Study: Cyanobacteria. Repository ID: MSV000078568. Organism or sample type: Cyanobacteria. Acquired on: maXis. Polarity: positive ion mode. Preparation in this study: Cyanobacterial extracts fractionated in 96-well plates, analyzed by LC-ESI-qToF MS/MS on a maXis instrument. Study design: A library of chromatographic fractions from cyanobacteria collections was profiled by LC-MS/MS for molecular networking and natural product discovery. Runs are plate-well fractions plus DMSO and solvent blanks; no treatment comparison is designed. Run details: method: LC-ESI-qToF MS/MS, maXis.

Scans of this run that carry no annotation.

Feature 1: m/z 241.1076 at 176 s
MZ	relative abundance [%]
109.026	7
109.103	8
110.103	8
113.063	7
119.088	8
122.113	8
125.098	8
133.066	7
136.923	7
137.093	7
144.042	7
144.083	7
146.959	7
154.064	9
162.053	7
162.976	34
163.106	8
173.996	7
175.076	9
176.939	8
179.084	7
179.138	7
180.061	7
180.988	17
187.058	7
197.100	7
198.915	7
201.114	7
217.081	8
220.071	9
234.069	7
235.047	8
239.088	29
239.127	12
239.158	8
241.104	100

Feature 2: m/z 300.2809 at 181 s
MZ	relative abundance [%]
95.930	4
111.045	4
125.060	3
129.020	3
140.141	5
144.035	3
154.059	4
162.972	3
180.058	3
191.070	3
192.048	3
197.050	3
210.155	3
216.108	3
217.075	3
220.114	3
221.108	3
223.134	3
235.174	4
238.090	3
238.951	3
244.036	3
244.222	3
257.250	3
262.157	3
263.733	11
264.249	3
264.732	3
270.053	3
275.011	3
284.022	4
285.103	4
298.099	4
298.167	3
298.365	4
300.277	100

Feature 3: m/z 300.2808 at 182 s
MZ	relative abundance [%]
114.109	2
116.062	2
127.959	1
129.063	2
135.029	2
140.142	5
140.177	2
151.078	2
168.065	2
183.024	1
199.027	2
220.065	1
221.114	2
222.151	2
235.047	2
239.234	2
240.983	1
241.957	1
244.210	2
245.147	1
247.174	2
263.729	5
264.238	2
275.196	2
277.061	1
280.184	2
283.033	1
291.759	2
298.089	1
300.278	100

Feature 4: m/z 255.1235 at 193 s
MZ	relative abundance [%]
101.023	8
125.058	7
135.085	7
139.072	7
141.048	8
147.080	7
152.992	6
161.094	7
169.967	8
179.138	7
179.967	8
194.133	9
196.143	7
199.087	10
203.069	9
203.143	7
209.117	6
211.930	6
212.058	8
212.113	7
219.168	6
220.218	8
223.134	4
230.064	7
234.935	8
235.124	8
253.142	27
255.120	100

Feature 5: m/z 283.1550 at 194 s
MZ	relative abundance [%]
89.995	9
97.095	8
108.057	9
109.055	7
131.081	7
135.043	10
135.080	7
137.026	10
137.093	8
140.045	8
153.051	7
155.960	6
156.136	8
157.138	9
161.150	8
162.971	7
164.097	8
172.127	10
175.080	7
178.118	17
183.112	7
184.135	7
185.016	7
185.098	7
192.064	8
200.014	8
200.040	8
200.874	7
203.120	7
205.131	100
206.144	12
207.099	7
208.094	8
219.145	6
223.116	8
223.244	8

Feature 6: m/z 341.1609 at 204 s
MZ	relative abundance [%]
95.084	6
98.971	6
127.116	9
135.078	6
149.063	8
149.102	6
162.977	7
195.135	8
196.126	6
202.077	7
221.111	6
227.093	9
229.086	6
231.027	7
237.109	16
255.293	6
258.061	7
262.105	7
262.944	7
263.154	7
264.130	6
271.166	7
282.257	7
283.087	6
283.147	6
293.157	7
294.894	6
299.020	7
300.164	7
301.130	6
328.268	7
337.152	6
338.344	7
339.130	7
339.223	9
341.158	100

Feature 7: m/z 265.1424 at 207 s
MZ	relative abundance [%]
107.050	8
107.081	10
117.069	12
121.064	9
123.078	12
125.062	9
129.067	9
141.083	13
159.072	9
165.093	9
174.036	10
175.085	8
176.100	8
177.087	10
183.078	9
187.085	10
191.111	8
192.111	9
201.101	10
201.122	10
206.066	11
208.120	10
212.957	11
215.074	9
215.164	9
217.078	15
221.152	12
222.009	9
222.127	11
231.179	9
234.105	16
235.173	10
255.106	11
263.125	67
263.163	31
265.141	100

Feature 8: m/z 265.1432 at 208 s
MZ	relative abundance [%]
93.072	6
94.114	6
95.082	6
105.072	7
109.065	6
113.099	6
118.074	6
124.056	7
133.103	6
137.093	7
145.090	6
157.104	6
161.097	6
162.033	6
165.029	6
167.065	6
168.982	6
170.065	6
177.132	6
180.986	8
190.009	6
193.009	7
199.027	6
205.127	6
209.135	7
220.138	6
229.192	6
230.163	6
232.082	6
233.141	7
243.989	6
251.053	8
255.068	7
263.124	22
263.161	33
265.141	100

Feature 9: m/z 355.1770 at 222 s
MZ	relative abundance [%]
123.010	6
137.058	5
149.098	5
151.068	5
154.079	7
179.106	7
186.082	6
187.118	5
190.136	5
197.078	7
208.097	6
219.177	6
225.122	7
227.098	5
237.110	10
247.140	5
251.125	15
252.146	5
259.166	6
269.050	7
277.141	14
279.945	5
288.931	6
289.154	6
295.983	6
301.173	6
313.172	7
317.083	7
317.206	6
319.238	5
320.904	5
331.066	5
338.854	6
339.196	20
353.158	8
355.172	100

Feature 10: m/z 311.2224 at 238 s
MZ	relative abundance [%]
95.051	6
105.074	6
111.078	8
121.106	11
132.997	6
133.100	6
141.088	6
142.073	6
147.087	7
157.065	6
165.127	7
165.156	6
171.076	6
172.101	6
180.154	8
211.117	6
211.180	7
230.897	6
232.931	6
235.128	8
245.081	8
249.070	6
271.176	6
273.184	9
273.225	6
276.124	6
277.145	7
277.180	9
291.194	8
291.986	7
297.187	6
298.200	6
308.238	6
309.134	8
309.205	31
311.218	100

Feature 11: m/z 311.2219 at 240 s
MZ	relative abundance [%]
121.099	6
131.094	6
135.043	6
137.058	6
151.109	6
154.034	6
155.106	6
165.126	7
167.073	7
171.118	8
179.092	6
179.140	6
185.173	7
193.080	7
207.953	8
213.143	6
214.922	8
233.126	6
235.132	17
235.178	7
238.121	6
253.072	6
253.139	6
265.213	8
266.142	7
267.179	8
273.178	7
280.201	7
281.181	6
289.099	6
291.202	8
305.950	7
306.950	7
309.134	12
309.204	37
311.219	100

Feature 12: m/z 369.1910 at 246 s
MZ	relative abundance [%]
115.052	6
119.045	5
123.082	5
125.132	6
133.103	6
139.042	6
141.051	6
145.086	5
155.037	7
162.142	6
164.922	6
167.073	6
194.103	7
195.100	6
197.134	6
207.095	18
210.109	5
215.121	6
224.027	5
231.095	12
238.124	6
241.096	8
251.127	17
265.147	6
269.109	5
278.126	6
287.944	7
296.151	6
299.124	5
325.003	6
325.140	8
341.155	6
355.137	5
367.206	10
367.262	9
369.190	100

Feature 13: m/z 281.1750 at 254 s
MZ	relative abundance [%]
66.067	7
109.025	6
109.099	7
114.952	6
120.052	11
121.062	50
135.080	7
137.135	6
138.046	7
147.080	8
151.075	7
159.125	6
163.155	6
166.097	11
167.099	7
180.114	7
198.189	6
205.085	6
207.100	100
208.101	20
214.913	6
223.060	6
224.173	7
225.148	8
234.904	9
236.177	7
237.011	7
247.174	12
253.025	6
255.014	7
261.166	6
263.159	11
264.159	7
264.192	6
279.155	8
281.174	52

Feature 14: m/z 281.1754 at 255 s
MZ	relative abundance [%]
50.936	7
108.059	7
121.061	27
139.072	6
149.095	6
149.134	6
153.051	7
156.067	7
161.059	8
163.075	7
166.097	13
167.119	6
171.131	6
177.159	7
183.220	7
185.938	6
191.188	7
193.114	8
195.066	6
195.095	9
195.973	7
198.200	7
205.157	9
207.099	100
208.102	19
209.104	12
221.115	6
240.196	11
247.246	6
251.126	11
252.022	7
263.161	17
263.196	6
279.159	7
279.193	20
281.173	46

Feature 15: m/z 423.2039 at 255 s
MZ	relative abundance [%]
142.931	6
184.005	5
189.004	5
211.062	6
221.079	5
224.063	6
242.766	6
263.148	6
308.120	6
315.152	7
381.123	5
383.095	5
399.019	10
405.073	6
420.242	5
421.245	4
423.200	100

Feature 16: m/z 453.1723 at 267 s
MZ	relative abundance [%]
137.058	5
177.069	4
183.126	5
190.064	4
190.086	4
193.078	4
214.106	4
219.027	4
220.963	4
221.049	4
226.956	4
239.102	4
259.044	4
292.963	5
295.948	4
297.045	4
303.130	5
308.900	4
340.281	4
350.087	3
351.873	4
355.163	4
362.124	4
365.199	4
367.215	4
370.336	4
371.145	4
373.164	4
375.191	4
387.976	4
391.162	4
398.157	4
420.695	4
451.109	7
451.246	7
453.169	100

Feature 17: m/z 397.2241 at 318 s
MZ	relative abundance [%]
119.082	47
139.072	53
169.086	70
181.045	68
198.099	62
221.121	59
229.066	51
249.080	47
253.085	54
255.119	47
260.931	66
265.142	53
267.114	50
276.132	49
279.088	59
280.098	47
291.156	64
293.144	66
295.220	61
301.179	63
309.175	100
312.165	47
315.192	57
327.180	88
329.205	64
336.112	50
340.116	47
349.235	50
356.184	55
363.227	55
367.107	99
376.895	49
381.193	66
382.204	61
395.244	51
395.406	58

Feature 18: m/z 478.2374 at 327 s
MZ	relative abundance [%]
157.960	8
159.120	8
173.095	7
177.116	7
190.974	7
199.092	7
213.123	7
245.116	9
262.058	7
262.922	7
263.067	7
276.071	20
290.093	17
291.097	31
292.102	11
293.098	17
294.091	7
306.146	7
317.054	8
318.914	7
329.153	7
332.103	9
333.108	18
334.126	7
347.148	7
349.205	8
375.151	8
396.994	7
398.117	7
419.875	7
428.198	17
432.210	7
460.224	30
461.221	13
462.215	10
478.230	100

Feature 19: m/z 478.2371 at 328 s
MZ	relative abundance [%]
133.103	5
137.096	4
147.010	4
158.965	4
197.075	5
214.109	5
226.177	5
236.094	4
239.210	4
247.064	5
247.093	4
254.112	5
255.118	9
276.078	10
277.093	4
278.081	8
290.088	8
291.098	28
292.101	12
293.098	10
294.096	8
309.106	4
323.088	8
324.100	5
332.101	8
338.032	5
428.198	6
430.201	4
431.218	4
445.084	4
446.214	4
460.224	12
461.226	6
462.214	7
476.198	7
478.235	100

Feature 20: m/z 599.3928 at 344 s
MZ	relative abundance [%]
149.093	16
150.098	7
165.095	3
188.082	4
195.098	5
207.102	11
208.102	7
251.201	3
263.141	3
291.190	10
292.196	9
309.202	100
309.288	3
310.206	88
311.160	5
311.207	20
313.173	37
314.184	3
321.189	4
323.179	3
331.183	4
332.184	5
550.146	3

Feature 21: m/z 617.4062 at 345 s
MZ	relative abundance [%]
117.972	4
145.025	8
159.042	3
159.077	3
161.016	4
161.909	3
165.046	3
188.076	8
195.096	3
207.095	3
217.082	12
229.080	10
230.081	5
235.203	3
246.157	3
309.144	4
309.200	5
313.175	9
314.178	3
331.186	100
332.191	15
333.201	8
334.194	5
335.174	3
357.160	3
596.453	3

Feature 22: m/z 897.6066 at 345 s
MZ	relative abundance [%]
211.062	51
212.068	12
217.078	15
229.075	100
230.076	20
241.068	10
247.084	24
255.087	11
307.156	60
308.158	35
313.173	13
323.118	9
323.151	11
325.167	83
327.140	9
329.173	10
331.185	36
332.185	8
343.177	30
344.006	8
344.139	8
344.178	10
353.175	10
361.195	12
383.174	40
384.176	14
385.187	9
479.267	35
480.268	13
575.372	12
593.380	12
611.381	94
612.383	49
613.392	14
615.348	9
617.398	15

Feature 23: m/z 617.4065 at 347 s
MZ	relative abundance [%]
103.984	5
145.024	9
159.022	6
159.040	11
160.045	6
201.003	7
207.099	6
217.083	15
218.085	7
223.134	7
225.035	6
229.081	31
230.082	7
231.098	6
236.144	6
237.955	6
245.116	6
251.081	6
263.180	6
276.975	6
281.191	8
285.126	8
286.186	6
291.191	9
309.198	10
310.219	9
313.174	15
314.178	18
328.240	8
331.184	100
332.189	32
333.203	14
334.211	8
347.177	6
348.287	6
352.186	7

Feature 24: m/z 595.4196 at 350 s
MZ	relative abundance [%]
207.099	52
208.102	8
309.204	100
310.206	14
311.208	5

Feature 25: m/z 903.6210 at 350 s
MZ	relative abundance [%]
129.017	5
143.005	4
169.049	4
174.025	4
207.102	4
211.068	7
215.062	4
217.080	23
228.066	5
229.080	18
230.087	7
233.073	5
245.109	4
248.107	4
267.056	4
286.122	4
301.943	6
307.159	8
307.195	4
313.174	18
325.160	5
326.171	6
331.185	100
332.190	16
343.174	4
352.773	4
355.173	4
486.275	9
497.274	4
563.230	4
612.388	5
614.393	4
617.398	58
618.400	12
619.405	6
619.454	4

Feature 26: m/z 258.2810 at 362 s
MZ	relative abundance [%]
100.999	7
121.066	12
125.063	6
131.087	7
133.064	6
135.115	7
159.120	7
169.016	6
178.988	8
189.173	9
198.974	6
219.100	6
224.182	9
229.066	7
239.096	8
240.262	7
242.062	7
256.264	12
256.301	10
258.280	100

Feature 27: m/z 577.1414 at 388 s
MZ	relative abundance [%]
121.028	1
126.135	2
147.046	1
149.022	17
150.028	3
151.053	2
175.039	2
193.050	17
195.049	1
216.085	2
252.130	2
255.182	1
279.109	1
306.888	1
343.082	1
360.199	2
385.089	5
385.133	2
386.058	2
386.104	2
393.058	1
395.114	2
427.042	1
446.302	2
446.983	1
457.548	2
459.197	2
461.858	1
464.119	2
489.123	1
491.080	1
510.786	2
534.102	2
572.588	1
575.344	2
577.134	100

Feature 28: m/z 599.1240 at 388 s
MZ	relative abundance [%]
149.022	8
226.947	8
317.216	5
319.113	9
460.029	8
508.284	9
515.895	10
577.124	7
577.892	7
578.049	7
578.139	15
579.141	19
579.213	8
580.143	7
596.124	7
597.364	6
599.116	100

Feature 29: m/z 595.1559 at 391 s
MZ	relative abundance [%]
145.102	5
149.023	48
150.030	4
151.030	5
193.050	23
193.091	5
194.055	5
237.078	5
290.929	5
303.119	6
336.224	4
337.207	5
341.077	4
362.089	6
365.122	5
379.073	5
385.095	9
386.096	13
449.245	5
452.795	4
496.239	4
498.659	5
533.095	7
570.127	5
575.085	4
577.133	100
577.226	6
578.137	43
579.142	8
583.598	6
591.391	4
592.420	8
593.176	5
593.368	3

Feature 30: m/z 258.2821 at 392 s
MZ	relative abundance [%]
111.078	26
142.090	25
156.004	35
163.019	24
172.179	24
181.015	22
187.008	22
201.164	24
216.931	42
224.201	29
236.850	31
239.076	31
241.272	29
256.260	34
256.295	100

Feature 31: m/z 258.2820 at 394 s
MZ	relative abundance [%]
111.114	5
114.087	5
125.098	4
133.100	4
135.117	5
151.146	4
159.117	4
161.023	5
170.109	5
189.162	4
189.976	5
207.176	12
216.922	5
218.941	6
220.975	4
223.131	4
233.019	5
233.059	7
240.201	5
256.268	9
256.299	31
258.279	100

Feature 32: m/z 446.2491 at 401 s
MZ	relative abundance [%]
161.097	1
410.266	1
446.245	100

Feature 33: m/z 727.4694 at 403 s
MZ	relative abundance [%]
123.083	68
135.055	79
148.930	68
226.951	100
241.094	64
243.944	57
375.197	84
378.233	93
382.301	63
385.197	75
450.284	63
472.816	66
479.287	63
482.088	68
500.247	64
545.716	68
599.105	43
636.069	70
648.417	66
657.276	66
672.126	71
684.046	64
684.129	84
708.487	66

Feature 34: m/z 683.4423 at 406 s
MZ	relative abundance [%]
143.109	65
183.037	76
199.024	69
226.955	65
235.134	62
236.135	67
257.100	64
261.143	76
277.154	80
312.136	100
328.164	73
332.178	67
337.229	85
367.254	55
371.162	65
373.167	65
403.180	65
419.216	58
450.114	67
459.026	85
463.278	65
477.210	73
521.329	78
539.069	69
597.312	60
599.136	76
640.282	64
675.628	64

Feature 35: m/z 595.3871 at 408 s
MZ	relative abundance [%]
59.078	7
135.073	8
146.077	13
155.064	7
169.082	6
189.129	7
216.055	6
279.235	7
287.140	8
301.151	11
331.174	6
337.243	9
338.249	7
354.195	9
385.084	6
409.366	7
440.192	8
509.278	6
550.016	7
577.150	5
595.380	100

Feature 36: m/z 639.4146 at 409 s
MZ	relative abundance [%]
107.966	3
133.986	2
172.007	2
184.108	3
201.057	2
226.959	2
236.138	2
241.048	2
253.180	2
292.153	2
302.895	2
321.206	4
321.234	3
323.224	5
325.232	2
337.233	3
349.171	2
359.217	3
361.095	2
361.246	2
362.181	2
449.296	2
456.106	2
476.268	2
508.283	2
513.258	2
536.047	2
540.346	2
562.035	2
608.943	2
609.390	2
614.698	2
617.286	2
618.350	2
636.491	2
639.408	100

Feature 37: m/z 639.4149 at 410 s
MZ	relative abundance [%]
184.103	2
216.094	1
235.127	1
236.123	1
251.041	1
269.151	1
276.135	1
285.113	1
293.253	1
310.209	2
319.224	2
321.232	1
322.227	1
337.239	2
338.239	1
345.201	2
349.194	1
354.949	1
366.230	1
385.167	2
409.233	1
441.158	1
442.061	2
447.312	1
465.020	1
466.167	1
505.036	2
513.295	2
522.376	1
529.290	1
566.376	2
595.788	1
604.340	1
634.445	1
637.461	2
639.409	100

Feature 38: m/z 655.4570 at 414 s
MZ	relative abundance [%]
123.039	5
177.125	5
178.138	5
181.080	5
184.167	5
195.103	4
195.133	6
195.158	5
197.142	5
201.117	6
205.079	5
207.097	6
217.104	4
248.226	6
259.131	5
295.250	6
319.225	4
320.231	4
321.200	5
327.188	6
337.235	100
338.239	46
339.242	15
340.240	7
341.067	5
341.208	10
342.204	6
343.213	4
359.219	10
361.236	8
491.323	6
493.318	4

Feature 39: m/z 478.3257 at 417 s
MZ	relative abundance [%]
194.971	6
207.036	5
211.059	7
232.023	5
305.129	6
329.195	7
367.171	5
419.169	6
421.295	5
434.265	10
435.262	6
447.062	5
448.273	5
449.290	5
450.292	9
475.310	5
476.329	5
478.320	100

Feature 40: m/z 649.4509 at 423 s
MZ	relative abundance [%]
201.116	5
207.095	8
250.205	5
251.094	5
272.098	5
319.225	4
331.218	11
332.229	5
335.196	5
337.237	15
339.253	4
341.199	5
344.227	5
353.203	9
362.203	6
364.157	6
365.190	6
371.215	10
393.191	5
395.144	5
421.205	5
442.868	5
449.180	4
451.289	5
460.233	6
465.157	5
513.168	6
632.409	4
634.424	6
646.462	7
649.448	100
